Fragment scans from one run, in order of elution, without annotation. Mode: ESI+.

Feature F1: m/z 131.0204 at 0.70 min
```
1) m/z=56.9647 | y=8
2) m/z=60.0556 | y=2
3) m/z=60.9575 | y=2
4) m/z=60.9952 | y=2
5) m/z=68.9520 | y=3
6) m/z=68.9818 | y=3
7) m/z=70.9795 | y=7
8) m/z=71.9291 | y=100
9) m/z=71.9828 | y=4
10) m/z=72.0806 | y=13
11) m/z=72.9370 | y=35
12) m/z=80.9448 | y=5
13) m/z=82.0136 | y=5
14) m/z=83.0144 | y=4
15) m/z=84.0112 | y=3
16) m/z=84.9595 | y=4
17) m/z=85.0145 | y=5
18) m/z=86.9925 | y=8
19) m/z=87.9935 | y=4
20) m/z=88.9901 | y=24
21) m/z=89.9397 | y=16
22) m/z=89.9934 | y=8
23) m/z=90.9475 | y=17
24) m/z=98.9554 | y=5
25) m/z=100.0242 | y=6
26) m/z=101.0252 | y=4
27) m/z=102.0216 | y=4
28) m/z=103.0252 | y=6
29) m/z=105.0032 | y=9
30) m/z=106.0040 | y=5
31) m/z=107.0006 | y=16
32) m/z=107.9503 | y=25
33) m/z=108.0042 | y=10
34) m/z=116.9660 | y=10
35) m/z=121.0274 | y=2
36) m/z=125.9609 | y=3
```

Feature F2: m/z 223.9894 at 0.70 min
```
1) m/z=86.9927 | y=7
2) m/z=98.9776 | y=24
3) m/z=105.0034 | y=3
4) m/z=116.9883 | y=74
5) m/z=126.9726 | y=14
6) m/z=134.9989 | y=100
7) m/z=144.9834 | y=54
8) m/z=153.0093 | y=11
9) m/z=154.9676 | y=12
10) m/z=162.9939 | y=89
11) m/z=172.9784 | y=58
12) m/z=182.9626 | y=3
13) m/z=190.9888 | y=94
14) m/z=200.9734 | y=18
15) m/z=218.9840 | y=25
```

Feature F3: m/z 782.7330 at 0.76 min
```
1) m/z=122.9242 | y=25
2) m/z=124.9222 | y=5
3) m/z=190.9118 | y=5
4) m/z=192.9985 | y=16
5) m/z=206.8860 | y=6
6) m/z=208.8842 | y=3
7) m/z=208.9726 | y=100
8) m/z=209.9749 | y=1
9) m/z=210.9710 | y=16
10) m/z=230.9550 | y=2
11) m/z=246.9286 | y=3
12) m/z=258.8999 | y=3
13) m/z=274.8742 | y=4
14) m/z=276.9597 | y=2
15) m/z=292.9347 | y=4
16) m/z=294.9341 | y=1
17) m/z=314.9172 | y=3
18) m/z=316.9138 | y=2
19) m/z=363.0079 | y=5
20) m/z=378.9821 | y=4
21) m/z=400.9656 | y=5
22) m/z=416.9368 | y=2
```

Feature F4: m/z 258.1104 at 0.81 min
```
1) m/z=60.0807 | y=9
2) m/z=71.0728 | y=1
3) m/z=86.0963 | y=21
4) m/z=96.0442 | y=2
5) m/z=98.9841 | y=2
6) m/z=104.1069 | y=100
7) m/z=124.9998 | y=25
8) m/z=184.0737 | y=9
```

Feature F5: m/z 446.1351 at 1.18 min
```
1) m/z=121.0644 | y=6
2) m/z=150.0547 | y=1
3) m/z=224.0704 | y=1
4) m/z=226.0502 | y=2
5) m/z=240.0658 | y=1
6) m/z=251.0820 | y=2
7) m/z=252.0655 | y=3
8) m/z=268.0605 | y=11
9) m/z=269.0671 | y=5
10) m/z=269.0927 | y=13
11) m/z=279.0771 | y=3
12) m/z=280.0610 | y=9
13) m/z=282.0645 | y=4
14) m/z=297.0872 | y=100
```

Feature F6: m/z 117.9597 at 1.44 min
```
1) m/z=58.0654 | y=100
2) m/z=59.0732 | y=62
3) m/z=59.9305 | y=3
4) m/z=76.9333 | y=7
5) m/z=94.9441 | y=3
```

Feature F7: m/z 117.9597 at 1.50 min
```
1) m/z=58.0651 | y=100
2) m/z=59.0729 | y=63
3) m/z=59.9302 | y=3
4) m/z=76.9329 | y=6
5) m/z=94.9435 | y=3
```

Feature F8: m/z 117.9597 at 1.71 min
```
1) m/z=58.0650 | y=100
2) m/z=59.0728 | y=63
3) m/z=59.9301 | y=3
4) m/z=76.9328 | y=6
5) m/z=94.9434 | y=3
```

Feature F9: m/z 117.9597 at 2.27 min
```
1) m/z=58.0650 | y=100
2) m/z=59.0728 | y=64
3) m/z=59.9301 | y=4
4) m/z=76.9328 | y=8
5) m/z=94.9435 | y=4
```

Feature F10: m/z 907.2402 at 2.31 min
```
1) m/z=97.0284 | y=3
2) m/z=99.0670 | y=3
3) m/z=105.0900 | y=3
4) m/z=139.0385 | y=9
5) m/z=148.0393 | y=13
6) m/z=176.0344 | y=100
7) m/z=270.0769 | y=6
8) m/z=280.0610 | y=11
9) m/z=282.0746 | y=5
10) m/z=285.0408 | y=16
11) m/z=286.0717 | y=29
12) m/z=298.0724 | y=8
13) m/z=350.0675 | y=11
14) m/z=406.0941 | y=10
15) m/z=408.1100 | y=17
16) m/z=416.0967 | y=11
17) m/z=417.1081 | y=15
18) m/z=432.0697 | y=7
19) m/z=434.0886 | y=40
20) m/z=553.1522 | y=5
21) m/z=581.1184 | y=9
22) m/z=582.1231 | y=25
```

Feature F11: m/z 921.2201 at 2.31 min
```
1) m/z=268.0608 | y=5
2) m/z=300.0507 | y=12
3) m/z=311.0671 | y=20
4) m/z=312.0510 | y=5
5) m/z=385.0837 | y=9
6) m/z=403.0935 | y=14
7) m/z=404.0993 | y=14
8) m/z=405.1093 | y=4
9) m/z=429.0816 | y=8
10) m/z=431.0874 | y=14
11) m/z=432.0923 | y=9
12) m/z=433.1031 | y=26
13) m/z=434.0867 | y=5
14) m/z=443.0879 | y=6
15) m/z=467.0892 | y=12
16) m/z=469.0686 | y=12
17) m/z=470.0752 | y=12
18) m/z=471.0871 | y=5
19) m/z=488.0882 | y=4
20) m/z=495.0868 | y=5
21) m/z=500.0754 | y=7
22) m/z=505.1044 | y=5
23) m/z=509.1017 | y=7
24) m/z=515.0875 | y=13
25) m/z=517.1043 | y=77
26) m/z=518.0883 | y=16
27) m/z=519.0941 | y=8
28) m/z=523.1179 | y=5
29) m/z=533.0986 | y=54
30) m/z=543.0842 | y=17
31) m/z=544.0782 | y=4
32) m/z=551.1080 | y=9
33) m/z=561.0939 | y=67
34) m/z=562.0860 | y=6
35) m/z=579.1043 | y=100
36) m/z=597.1141 | y=7
```

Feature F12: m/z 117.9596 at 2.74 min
```
1) m/z=58.0650 | y=100
2) m/z=59.0728 | y=61
3) m/z=59.9301 | y=2
4) m/z=76.9328 | y=6
5) m/z=94.9434 | y=2
```

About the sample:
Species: Piper
Mass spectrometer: Orbitrap ID-X
Preparation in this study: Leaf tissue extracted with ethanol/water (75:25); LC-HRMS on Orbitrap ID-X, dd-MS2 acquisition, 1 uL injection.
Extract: ethanol/water 75:25
Method: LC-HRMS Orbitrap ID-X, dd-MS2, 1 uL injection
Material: leaf
Dataset: Piper Plants LC-HRMS Screening
